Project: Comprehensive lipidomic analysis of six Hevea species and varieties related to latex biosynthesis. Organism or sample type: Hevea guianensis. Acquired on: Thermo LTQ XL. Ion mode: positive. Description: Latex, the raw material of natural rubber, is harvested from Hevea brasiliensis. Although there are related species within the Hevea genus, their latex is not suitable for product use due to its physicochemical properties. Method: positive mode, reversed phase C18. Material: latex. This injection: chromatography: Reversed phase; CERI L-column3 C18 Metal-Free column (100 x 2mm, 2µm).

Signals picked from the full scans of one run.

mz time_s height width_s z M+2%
783.4 1710 4.9e3 40 - -
281.1 1714 7.4e3 56 - -
1037.9 1714 7.1e3 28 - -
487.3 1714 5.2e3 109 - -
1002.8 1718 8.1e3 28 1 -
295.1 1718 3.8e3 40 - -
223.1 1722 6.4e3 24 - -
894.8 1722 6.3e3 36 - -
415.1 1722 4.5e3 52 - -
209.1 1726 6.8e3 146 - -
597.3 1730 6.3e3 190 - -
1236.4 1734 7.0e3 16 - -
299.1 1734 5.7e3 89 - -
369.1 1734 5.1e3 77 - -
1260.5 1734 5.0e3 40 - -
1392.1 1734 4.9e3 28 - -
1012.5 1734 3.9e3 24 - -
975.3 1738 9.4e3 138 - -
281.1 1738 7.9e3 57 - -
1407.1 1738 7.8e3 28 - -
221.1 1738 5.5e3 52 - -
297.1 1738 4.3e3 89 - -
1376.1 1742 6.9e3 28 - -
1470.9 1742 5.8e3 36 - -
1047.9 1746 9.1e3 24 - -
223.1 1746 8.0e3 28 - -
1510.4 1746 6.0e3 32 - -
1390.1 1750 9.2e3 24 1 -
1481.9 1750 8.9e3 16 - -
349.2 1750 8.5e3 130 - -
1095.3 1750 7.2e3 149 1 -
1321.9 1750 7.2e3 48 - -
962.9 1750 5.7e3 28 - -
249.1 1750 5.6e3 45 - -
1420.0 1750 5.4e3 16 - -
503.1 1750 5.4e3 36 - -
1005.3 1754 9.3e3 242 - -
1031.5 1754 5.8e3 57 - -
219.2 1758 5.6e3 81 - -
359.0 1762 5.6e3 117 - -
790.3 1762 4.7e3 48 - -
964.9 1766 8.7e3 16 - -
519.1 1766 4.9e3 89 - -
664.5 1770 7.6e3 122 - -
532.3 1770 5.2e3 52 - -
1163.7 1770 4.2e3 85 - -
1075.0 1774 3.7e3 24 - -
1575.4 1778 8.7e3 12 - -
1581.9 1778 7.8e3 40 - -
763.3 1778 6.1e3 210 - -
1575.9 1778 4.9e3 24 - -
341.1 1782 8.8e3 92 - -
401.1 1782 5.2e3 173 - -
1142.0 1786 7.4e3 16 - -
1012.5 1791 5.5e3 65 - -
1146.6 1795 5.2e3 99 - -
746.3 1799 6.6e3 182 - -
503.1 1799 6.1e3 48 - -
1247.1 1799 4.6e3 20 - -
223.1 1803 7.6e3 48 - -
249.1 1807 9.4e3 53 - -
1598.4 1807 7.9e3 24 - -
1596.4 1807 6.8e3 16 - -
355.1 1811 9.5e3 36 - -
1260.6 1811 5.7e3 54 - -
1579.5 1815 6.9e3 32 - -
790.3 1815 4.4e3 61 - -
1081.3 1823 5.5e3 61 - -
976.3 1823 3.9e3 24 - -
1048.3 1823 3.3e3 37 - -
223.1 1827 6.6e3 33 - -
1031.5 1827 4.0e3 29 - -
596.2 1835 7.6e3 33 - -
503.1 1835 7.3e3 41 - -
1095.3 1835 6.8e3 49 - -
532.4 1835 6.8e3 57 - -
639.2 1835 5.9e3 41 - -
487.3 1835 5.3e3 83 - -
1025.3 1835 5.3e3 39 - -
519.1 1835 5.1e3 58 - -
737.2 1835 4.8e3 21 - -
783.4 1835 4.5e3 33 - -
790.4 1839 5.7e3 45 - -
415.1 1839 4.7e3 38 - -
415.0 1852 5.5e3 105 - -
223.1 1852 4.9e3 21 - -
814.2 1852 4.3e3 26 - -
737.2 1852 4.2e3 13 - -
520.2 1852 3.9e3 20 - -
905.2 1855 5.4e3 42 1 -
721.6 1855 4.4e3 46 - -
705.6 1858 9.0e3 34 1 -
767.3 1859 6.4e3 24 - -
813.2 1861 6.9e3 46 - -
281.1 1861 4.2e3 16 - -
299.1 1862 5.0e3 107 - -
219.2 1862 3.8e3 3 - -
359.0 1863 6.3e3 89 - -
595.2 1863 3.7e3 8 - -
532.4 1863 3.2e3 3 - -
219.1 1864 3.5e3 4 - -
963.7 1864 3.4e3 5 - -
783.3 1865 1.9e3 5 - -
468.8 1866 9.2e3 3 - -
683.6 1866 6.1e3 9 - -
763.4 1866 2.8e3 5 - -
663.5 1866 3.8e3 12 - -
503.1 1866 3.3e3 8 - -
532.3 1868 2.4e3 3 - -
341.1 1872 7.1e3 9 - -
219.2 1872 3.0e3 12 - -
281.1 1873 3.0e3 4 - -
520.2 1873 3.6e3 14 - -
814.2 1875 3.3e3 7 - -
715.2 1875 4.2e3 3 - -
345.1 1875 2.6e3 10 - -
1010.5 1877 7.7e3 12 - -
227.0 1877 6.4e3 17 - -
341.1 1877 5.3e3 5 - -
281.1 1877 3.2e3 14 - -
519.2 1877 8.8e3 5 - -
281.1 1878 4.1e3 14 - -
221.1 1880 3.5e3 15 - -
341.1 1881 4.6e3 15 - -
209.1 1881 2.4e3 8 - -
883.3 1882 2.7e3 7 - -
595.2 1882 2.1e3 11 - -
299.1 1884 4.8e3 39 - -
1259.6 1884 4.2e3 7 - -
520.2 1884 2.5e3 8 - -
330.8 1886 4.3e3 6 - -
519.2 1888 6.8e3 22 - -
221.1 1889 2.8e3 9 - -
223.1 1890 2.8e3 32 - -
341.1 1893 4.5e3 6 - -
219.2 1894 4.3e3 14 - -
1146.6 1894 4.0e3 76 - -
281.2 1894 2.5e3 4 - -
227.0 1895 4.1e3 14 - -
401.1 1896 2.5e3 12 - -
415.1 1897 2.7e3 26 - -
663.5 1898 3.4e3 8 - -
330.8 1901 6.1e3 12 - -
503.1 1901 3.3e3 25 - -
209.1 1901 2.5e3 17 - -
630.8 1904 5.2e3 12 - -
1106.7 1904 3.6e3 38 - -
219.2 1909 3.0e3 13 - -
281.2 1910 1.9e3 3 - -
281.1 1913 2.9e3 28 - -
221.1 1914 3.6e3 31 - -
503.1 1916 3.7e3 30 - -
223.1 1918 2.4e3 13 - -
341.1 1920 5.7e3 10 - -
401.1 1922 3.0e3 24 - -
225.0 1926 2.1e3 13 - -
288.9 1932 2.8e3 6 - -
209.1 1933 1.6e3 6 - -
341.1 1934 4.5e3 10 - -
221.0 1934 3.5e3 18 - -
219.2 1934 2.9e3 18 - -
1129.9 1938 5.2e3 57 - -
299.1 1938 4.6e3 39 - -
429.1 1940 4.4e3 44 - -
288.9 1940 3.2e3 16 - -
281.0 1940 3.3e3 10 - -
1163.7 1940 2.0e3 6 - -
415.0 1941 5.7e3 18 - -
223.1 1941 2.3e3 10 - -
281.1 1942 2.9e3 9 - -
341.1 1944 4.5e3 11 - -
223.1 1949 2.3e3 5 - -
282.9 1954 2.0e3 10 - -
281.1 1955 2.7e3 29 - -
355.1 1956 7.2e3 53 - -
416.0 1958 1.8e3 3 - -
350.9 1959 2.7e3 12 - -
341.1 1960 4.4e3 15 - -
503.1 1961 3.1e3 20 - -
221.1 1961 2.7e3 6 - -
415.1 1963 3.7e3 8 - -
223.1 1963 2.5e3 9 - -
341.1 1964 4.2e3 8 - -
355.1 1968 6.8e3 19 - -
221.1 1968 3.5e3 12 - -
281.1 1970 3.8e3 12 - -
341.1 1970 3.6e3 14 - -
401.1 1971 2.5e3 8 - -
1146.6 1972 3.0e3 23 - -
1181.1 1973 1.9e3 7 - -
503.1 1974 2.2e3 8 - -
288.9 1974 2.2e3 5 - -
415.1 1977 2.4e3 3 - -
1163.7 1977 2.1e3 4 - -
221.1 1982 3.9e3 13 - -
203.0 1985 1.5e3 8 - -
429.1 1988 4.3e3 34 - -
219.2 1988 2.5e3 6 - -
281.1 1989 3.5e3 20 - -
1146.6 1991 2.6e3 16 - -
